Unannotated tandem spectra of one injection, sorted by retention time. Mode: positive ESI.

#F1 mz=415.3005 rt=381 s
415.302 100
359.725 2
204.189 2
125.023 2
115.036 44

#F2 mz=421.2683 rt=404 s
281.148 92
216.232 87
146.982 100
50.903 74

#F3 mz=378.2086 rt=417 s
356.196 5
355.193 64
353.177 5
338.186 17
337.182 100
335.166 41
333.151 9
331.137 5
328.154 3
244.099 2
81.070 2
72.937 4

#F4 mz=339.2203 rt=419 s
339.221 100
321.210 69
285.278 6
189.005 7
131.839 6

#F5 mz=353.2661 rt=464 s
353.266 100
158.964 7
144.068 5
90.977 20
80.948 30
75.032 4

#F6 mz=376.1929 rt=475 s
336.169 15
335.167 100
334.168 3
333.152 14
331.134 4
294.314 3
255.070 3
201.108 2

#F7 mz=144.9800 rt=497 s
144.982 3
121.966 100
103.955 12
62.929 19

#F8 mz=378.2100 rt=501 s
356.197 11
355.193 76
338.184 10
337.182 100
335.166 67
321.191 6
236.840 6
184.889 9
129.981 7

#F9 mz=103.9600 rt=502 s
62.929 100
60.081 3
58.066 4

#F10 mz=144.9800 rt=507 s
144.982 3
121.966 100
103.955 12
62.929 21

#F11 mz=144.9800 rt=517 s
144.982 3
121.966 100
103.956 13
62.929 21

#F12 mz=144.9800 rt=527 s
144.982 4
121.966 100
103.956 13
62.929 19

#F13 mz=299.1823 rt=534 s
299.183 100
267.852 8
253.177 9
184.146 7
80.948 8
79.937 7

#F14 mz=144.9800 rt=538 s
144.982 3
121.966 100
103.955 14
62.929 22

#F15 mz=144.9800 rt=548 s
144.982 3
121.966 100
103.956 12
62.929 21

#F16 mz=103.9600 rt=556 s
83.020 3
62.929 100

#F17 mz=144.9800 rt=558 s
144.982 3
121.966 100
103.956 13
62.929 19

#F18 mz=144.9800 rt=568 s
144.982 4
121.966 100
103.955 12
62.929 19

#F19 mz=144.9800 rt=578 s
144.982 3
121.966 100
120.965 3
103.956 11
62.929 19

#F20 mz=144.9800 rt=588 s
144.982 2
121.966 100
120.965 4
103.956 12
62.929 22

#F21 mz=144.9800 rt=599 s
144.982 3
121.966 100
120.965 2
103.956 14
62.929 18

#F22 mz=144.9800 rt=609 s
144.982 3
121.966 100
103.956 12
62.929 17

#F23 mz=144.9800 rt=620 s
144.982 4
121.966 100
103.956 12
62.929 21

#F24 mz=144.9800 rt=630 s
144.982 3
121.966 100
103.955 11
62.929 19

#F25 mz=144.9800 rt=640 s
144.982 3
121.966 100
103.956 11
62.929 21

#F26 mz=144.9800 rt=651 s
144.982 3
121.966 100
103.955 11
62.929 18

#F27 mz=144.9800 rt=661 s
144.982 3
121.966 100
103.955 11
62.929 19

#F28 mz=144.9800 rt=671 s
144.982 3
121.966 100
103.955 12
62.929 20

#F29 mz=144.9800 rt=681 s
144.982 3
121.966 100
103.955 12
62.929 20

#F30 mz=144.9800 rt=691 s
144.982 3
121.966 100
103.955 13
62.929 22

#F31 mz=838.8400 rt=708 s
637.469 2
430.914 6
362.926 16
294.939 4
226.952 100
158.964 62
90.977 46

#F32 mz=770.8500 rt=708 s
430.910 3
362.927 12
294.938 2
226.952 100
158.964 56
90.977 53

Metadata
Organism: Rattus norvegicus
Mass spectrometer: Q Exactive
Preparation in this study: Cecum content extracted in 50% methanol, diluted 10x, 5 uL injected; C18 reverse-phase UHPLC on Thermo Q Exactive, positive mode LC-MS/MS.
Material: cecum
Extract: 50% MeOH
Setting: site NY
Method: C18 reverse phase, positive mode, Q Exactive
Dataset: CMI - SEED - Cecum Metabolomics
Accession: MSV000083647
